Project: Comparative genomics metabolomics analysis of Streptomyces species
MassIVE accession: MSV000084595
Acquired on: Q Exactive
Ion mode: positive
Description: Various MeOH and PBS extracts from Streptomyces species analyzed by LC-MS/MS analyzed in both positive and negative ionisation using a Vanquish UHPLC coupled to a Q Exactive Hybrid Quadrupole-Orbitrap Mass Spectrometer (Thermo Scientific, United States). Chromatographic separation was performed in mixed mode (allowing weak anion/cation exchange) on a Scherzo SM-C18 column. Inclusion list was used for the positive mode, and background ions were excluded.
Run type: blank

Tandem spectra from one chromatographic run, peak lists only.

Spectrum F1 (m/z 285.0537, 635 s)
strong (>30%): 112.0397 174.0222 285.0535
medium (5-30%): 70.0294 86.0064 123.0417 128.0166 132.0117 238.9898
weak (<5%): 86.0971 86.9904 88.0396 101.0061 197.0776

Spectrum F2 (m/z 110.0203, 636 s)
strong (>30%): 87.0046
medium (5-30%): 77.9994 96.0098
weak (<5%): 72.9378 90.9482

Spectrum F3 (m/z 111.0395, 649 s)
strong (>30%): 88.0048 97.0101
medium (5-30%): 83.0498 87.0046
weak (<5%): 100.0114

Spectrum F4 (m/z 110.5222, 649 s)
strong (>30%): 87.0046 88.0048
medium (5-30%): 72.9378 77.9994 96.0098 97.0100
weak (<5%): 90.9482

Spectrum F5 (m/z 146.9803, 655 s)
strong (>30%): 123.9646
medium (5-30%): 91.0547 119.0495 146.9807
weak (<5%): 105.9542 119.0858

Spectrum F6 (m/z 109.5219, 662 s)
strong (>30%): 87.0046
medium (5-30%): 77.9994 96.0098
weak (<5%): 72.9378

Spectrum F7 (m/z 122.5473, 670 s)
strong (>30%): 79.0185
medium (5-30%): 70.0133 88.0237

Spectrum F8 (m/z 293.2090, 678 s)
strong (>30%): 293.2086
medium (5-30%): 235.0942
weak (<5%): 79.0547 83.9242 91.0547 95.0494 95.0861 99.0448 123.0420 123.0804 125.1074 134.0425 233.1148

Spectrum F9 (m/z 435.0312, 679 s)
strong (>30%): 156.0352
medium (5-30%): 136.1122 141.0117 155.0109 393.0208
weak (<5%): 435.0327

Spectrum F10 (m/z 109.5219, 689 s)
strong (>30%): 87.0046
medium (5-30%): 77.9994 96.0098

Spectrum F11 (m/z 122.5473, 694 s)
strong (>30%): 79.0185
medium (5-30%): 70.0133 88.0237

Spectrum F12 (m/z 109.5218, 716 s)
strong (>30%): 87.0046
medium (5-30%): 77.9994 96.0098
weak (<5%): 72.9378

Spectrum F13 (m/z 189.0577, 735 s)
strong (>30%): 165.0216
medium (5-30%): 96.9958 166.0224

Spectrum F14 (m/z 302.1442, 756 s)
strong (>30%): 302.1451
medium (5-30%): 70.0508 70.0659 88.0765 98.0617 132.0299 202.9512 222.0049 258.0877 261.1468 271.8862 286.2141

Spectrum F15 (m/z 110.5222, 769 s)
strong (>30%): 87.0046
medium (5-30%): 77.9994 88.0048 96.0098 97.0100
weak (<5%): 72.9378 90.9482

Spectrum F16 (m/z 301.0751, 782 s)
strong (>30%): 301.0749
medium (5-30%): 70.0656 116.0706 123.0413 240.7533 273.2307
weak (<5%): 131.1255 189.9050 254.7531

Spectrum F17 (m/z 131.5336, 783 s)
strong (>30%): 88.0048 97.0100
medium (5-30%): 86.0971 111.0206 115.9644 116.9725
weak (<5%): 87.0047

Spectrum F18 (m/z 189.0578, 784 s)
strong (>30%): 165.0216
medium (5-30%): 96.9957 166.0233

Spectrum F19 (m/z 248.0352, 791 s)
strong (>30%): 225.0430 248.0355
medium (5-30%): 124.0871 125.0906 207.1362 227.0225
weak (<5%): 207.0998

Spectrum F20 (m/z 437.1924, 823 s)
strong (>30%): 437.1931
medium (5-30%): 136.1122
weak (<5%): 123.0421 137.1152 195.0988 215.1542 240.1748 269.2009 271.2151 272.2219 273.2320 274.2377 303.1192 328.1402

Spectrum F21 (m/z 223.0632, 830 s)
strong (>30%): 123.0812 223.0630
medium (5-30%): 70.0390 91.0577 95.0861 165.0893 195.1144 209.0107

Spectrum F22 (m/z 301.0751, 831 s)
strong (>30%): 301.0753
medium (5-30%): 123.0421 125.9583 170.0033 289.8903

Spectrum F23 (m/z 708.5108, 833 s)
strong (>30%): 327.0775 383.1400 439.2038 495.2665 551.3288 607.3909 663.4531
weak (<5%): 251.0472

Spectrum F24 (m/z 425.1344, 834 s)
strong (>30%): 357.1472
medium (5-30%): 123.0419 237.1098

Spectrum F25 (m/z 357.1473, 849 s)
strong (>30%): 357.1478
medium (5-30%): 123.0419 137.0575 209.0788 283.1155
weak (<5%): 84.8650 95.0862 181.0835 197.0787 240.0496 312.1799

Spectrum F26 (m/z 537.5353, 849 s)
strong (>30%): 282.2792
medium (5-30%): 91.0580 167.0557 281.2951 299.0618 299.3055 300.0621 537.5359

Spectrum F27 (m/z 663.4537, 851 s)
strong (>30%): 327.0780 383.1406 439.2037 495.2664 551.3287 607.3913
medium (5-30%): 251.0465 663.4528
weak (<5%): 123.0421

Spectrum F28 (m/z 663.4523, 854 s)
strong (>30%): 327.0780 383.1407 439.2035 495.2659 551.3293 607.3902
medium (5-30%): 136.0627 197.0796 251.0462 551.2511 663.4531

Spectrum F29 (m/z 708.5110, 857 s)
strong (>30%): 327.0780 383.1406 439.2033 495.2666 551.3275 607.3907 663.4532
medium (5-30%): 98.9971 111.1290 123.1297 648.2750

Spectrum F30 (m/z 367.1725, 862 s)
strong (>30%): 367.1711
medium (5-30%): 95.0861 109.0647 123.0422 123.0808 137.0571 160.0755 179.0681 182.0816 193.0836 237.1096 279.1545 293.1360 309.1328

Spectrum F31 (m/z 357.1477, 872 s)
strong (>30%): 357.1481
medium (5-30%): 93.0862 123.0418 137.0577 197.0787 209.0786 265.1032 283.1160

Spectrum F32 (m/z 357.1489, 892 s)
strong (>30%): 209.0781 357.1479
medium (5-30%): 81.0999 95.9895 123.0419 137.0574 197.0789 208.2373 265.1049 283.1154 293.9588
weak (<5%): 73.0244

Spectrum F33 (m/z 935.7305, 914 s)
strong (>30%): 935.7294
medium (5-30%): 81.0704 83.0863 93.0699 95.0861 107.0860 109.1015 333.2033 335.2198 378.1155 653.4745 725.0367 847.6302 923.2976

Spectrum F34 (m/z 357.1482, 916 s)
strong (>30%): 357.1485
medium (5-30%): 123.0419 137.0575 197.0792 209.0782
weak (<5%): 74.9689 354.2312

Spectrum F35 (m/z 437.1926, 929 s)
strong (>30%): 437.1911
medium (5-30%): 90.9772 164.9206 220.9354
weak (<5%): 93.0018 123.0418 136.1111 173.0630 198.0288 237.1101 250.2064 288.9208 303.1211 369.1470

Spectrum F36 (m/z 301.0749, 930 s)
strong (>30%): 84.9603 162.9207 180.9313 208.9258 236.9212 254.9318 301.0755
medium (5-30%): 88.9532 102.9705 164.9205 198.9419 218.9101 226.9368 259.9370

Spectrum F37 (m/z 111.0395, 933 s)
strong (>30%): 88.0048 97.0100
weak (<5%): 87.0046

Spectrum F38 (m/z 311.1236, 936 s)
strong (>30%): 267.1339
medium (5-30%): 126.0552 138.0914 152.0581 204.1022 221.1287 250.1073
weak (<5%): 136.0395 138.0550

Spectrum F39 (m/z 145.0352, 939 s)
strong (>30%): 122.0194
medium (5-30%): 97.0080 99.0445 121.9664 145.0352

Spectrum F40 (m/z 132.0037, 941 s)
strong (>30%): 88.0048 89.0025 97.0100 98.0077
medium (5-30%): 72.9378 86.0970 90.9482 99.0037 113.9640 115.9644 116.9726 117.9598 122.0194
weak (<5%): 111.0206

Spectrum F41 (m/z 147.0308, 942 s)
strong (>30%): 124.0152
medium (5-30%): 97.0081 122.0195 123.9647 142.0256 147.0311

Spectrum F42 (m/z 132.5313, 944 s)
strong (>30%): 89.0025 98.0077
medium (5-30%): 72.9378 86.0970 88.0049 90.9483 97.0099 99.0038 117.9598 118.9680 122.0195
weak (<5%): 112.0182 113.9641

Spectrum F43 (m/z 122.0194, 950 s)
strong (>30%): 79.0185
medium (5-30%): 70.0133 88.0237 122.0194
